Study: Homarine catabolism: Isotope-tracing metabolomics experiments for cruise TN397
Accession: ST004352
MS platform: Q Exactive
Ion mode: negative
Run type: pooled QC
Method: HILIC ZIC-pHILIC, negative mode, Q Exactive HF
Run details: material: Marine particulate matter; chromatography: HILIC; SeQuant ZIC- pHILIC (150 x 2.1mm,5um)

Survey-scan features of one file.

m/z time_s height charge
150.0664 890 6.5e5 -
93.0083 890 5.3e5 -
83.0239 891 3.1e6 -
65.0133 891 1.5e6 -
92.0243 891 1.2e6 -
68.0130 891 1.2e6 -
82.0399 891 8.6e5 -
81.0446 891 7.6e5 -
216.8966 891 7.2e5 -
152.9168 891 5.1e5 -
61.9871 892 2.0e6 -
96.9418 894 7.7e5 -
96.7124 894 6.3e5 -
75.0076 894 5.2e5 -
80.9640 895 1.0e6 -
61.9952 898 9.9e6 -
61.0174 898 9.4e5 -
97.0101 898 7.0e5 -
62.9961 899 6.8e6 -
97.0084 899 1.1e6 -
61.1154 899 4.9e5 -
61.0166 900 1.6e6 -
106.0400 900 8.9e5 -
118.9410 901 4.7e5 -
136.9391 902 1.0e6 -
90.9702 914 9.4e5 -
88.9869 916 2.5e6 1
61.0166 923 6.3e5 -
106.0400 931 7.2e5 -
80.9640 931 5.6e5 -
80.9640 942 6.5e5 -
61.0166 943 5.5e5 -
61.9871 945 1.5e6 -
61.0170 945 7.4e5 -
61.9871 960 1.3e6 -
80.9640 970 5.6e5 -
106.0399 978 1.3e6 -
61.9871 980 1.3e6 -
61.9871 984 1.2e6 -
61.9871 990 1.2e6 -
96.9590 996 1.2e6 -
61.0165 999 7.0e5 -
80.9640 1001 6.6e5 -
61.9871 1002 1.3e6 -
106.0400 1005 2.2e6 1
109.0396 1005 6.4e5 -
107.0352 1005 5.4e5 -
80.9640 1006 6.5e5 -
98.9657 1007 7.8e5 -
61.9871 1010 1.3e6 -
61.0165 1014 6.6e5 -
61.0174 1015 5.3e5 -
106.0400 1018 1.8e6 -
61.9871 1023 1.3e6 -
106.0400 1024 1.4e6 -
61.0174 1024 5.6e5 -
80.9640 1025 5.2e5 -
116.9275 1026 1.2e6 -
106.0399 1030 4.9e5 -
61.9871 1033 1.6e6 -
80.9640 1034 9.4e5 -
212.0747 1035 2.7e7 1
156.0116 1035 7.1e6 -
98.9657 1039 1.0e6 -
106.0400 1042 5.2e6 1
83.0239 1042 1.8e6 1
107.0352 1042 1.6e6 1
109.0396 1042 1.6e6 1
91.0290 1042 1.0e6 1
65.0133 1042 8.2e5 -
68.0129 1042 7.5e5 -
132.0557 1042 7.4e5 -
136.0507 1042 5.7e5 -
145.0511 1042 5.4e5 -
82.0286 1042 5.0e5 -
66.0085 1042 4.7e5 -
92.0242 1045 6.7e5 -
80.9640 1047 7.6e5 -
116.9275 1047 1.2e6 -
61.0006 1047 5.4e5 -
91.0290 1052 7.3e5 -
98.9657 1063 1.1e6 -
96.9589 1063 5.2e5 -
61.9871 1068 1.3e6 -
61.0174 1069 4.8e5 -
61.0165 1074 6.6e5 -
61.9871 1077 1.3e6 -
61.9871 1081 1.4e6 -
80.9640 1081 7.8e5 -
98.9657 1082 8.8e5 -
106.0400 1085 2.0e6 -
61.9871 1088 1.3e6 -
80.9640 1088 6.9e5 -
107.0352 1088 4.7e5 -
61.9871 1091 1.3e6 -
106.0400 1099 1.1e6 -
106.0400 1105 1.6e6 -
109.0396 1105 5.3e5 -
61.0166 1111 8.2e5 -
61.0174 1115 5.6e5 -
106.0400 1119 9.0e5 1
61.9871 1124 1.1e6 -
61.0165 1127 5.0e5 -
118.9411 1129 7.4e5 -
238.8916 1130 1.5e6 -
61.9871 1130 1.2e6 -
106.0399 1137 1.8e6 -
107.0352 1137 5.2e5 -
61.0165 1140 7.3e5 -
61.0174 1142 6.0e5 -
61.9871 1150 1.2e6 -
106.0400 1156 1.4e6 1
107.0352 1156 4.9e5 -
98.9657 1158 7.5e5 -
61.9871 1158 1.2e6 -
61.0174 1161 5.2e5 -
96.9590 1171 2.5e6 -
106.0400 1171 9.7e5 1
61.0166 1173 6.4e5 -
98.9657 1182 6.2e5 -
61.0166 1184 5.5e5 -
106.0399 1186 2.6e6 -
107.0352 1186 8.0e5 -
80.9640 1186 7.5e5 -
91.0290 1186 5.5e5 -
132.0558 1186 5.1e5 -
61.0174 1189 4.7e5 -
106.0399 1190 2.3e6 1
109.0396 1190 7.7e5 1
61.9871 1192 1.2e6 -
98.9657 1195 6.3e5 -
80.9640 1203 6.0e5 -
61.0165 1212 6.9e5 -
61.9871 1223 1.0e6 -
61.0166 1228 8.6e5 -
106.0400 1229 1.4e6 -
61.0174 1231 7.1e5 -
98.9657 1233 6.3e5 -
106.0400 1237 1.9e6 -
61.0173 1238 4.8e5 -
61.9871 1239 1.0e6 -
80.9640 1240 6.6e5 -
61.9871 1262 1.1e6 -
61.0167 1262 7.0e5 -
106.0400 1270 1.9e6 -
61.9871 1274 9.1e5 -
61.0173 1289 5.4e5 -
106.0400 1300 2.6e6 -
109.0396 1300 9.0e5 -
107.0352 1300 8.3e5 -
61.0174 1311 7.1e5 -
61.9871 1317 8.5e5 -
61.0165 1322 7.8e5 -
61.9871 1323 9.0e5 -
61.0167 1332 7.4e5 -
61.9871 1339 9.4e5 -
109.0396 1339 8.5e5 -
61.0167 1340 5.5e5 -
107.0352 1345 8.2e5 -
132.0557 1345 4.8e5 -
61.9871 1346 1.1e6 -
61.0165 1346 6.6e5 -
80.9640 1347 7.8e5 -
109.0396 1351 1.1e6 -
91.0290 1351 6.8e5 1
76.9868 1351 6.1e5 -
65.0133 1351 6.0e5 -
61.0173 1358 5.9e5 -
61.0166 1378 7.1e5 -
61.9871 1380 7.5e5 -
61.0165 1388 6.1e5 -
91.0290 1388 5.7e5 -
148.9610 1388 4.7e5 -
61.0174 1389 5.0e5 -
61.9871 1394 6.4e5 -
74.9926 1399 2.1e6 -
61.9960 1409 4.6e5 -
122.0349 1414 8.7e5 -
61.0167 1415 8.1e5 -
107.0240 1415 6.3e5 -
132.0557 1415 5.7e5 -
96.9686 1415 6.3e5 -
61.9871 1416 7.9e5 -
80.9640 1418 8.3e5 -
98.0236 1422 9.7e5 -
99.0189 1422 6.0e5 -
61.0166 1422 5.7e5 -
62.9961 1423 4.7e6 -
136.0507 1423 1.1e6 -
132.0557 1423 6.3e5 -
61.9871 1425 8.3e5 -
86.0236 1425 8.0e5 -
80.9640 1429 8.9e5 -
76.9868 1430 9.2e5 -
61.9960 1430 5.2e5 -
122.0349 1431 1.2e6 -
82.0287 1431 9.6e5 -
95.0239 1431 9.2e5 -
121.0397 1431 5.0e5 -
61.9873 1438 8.4e5 -
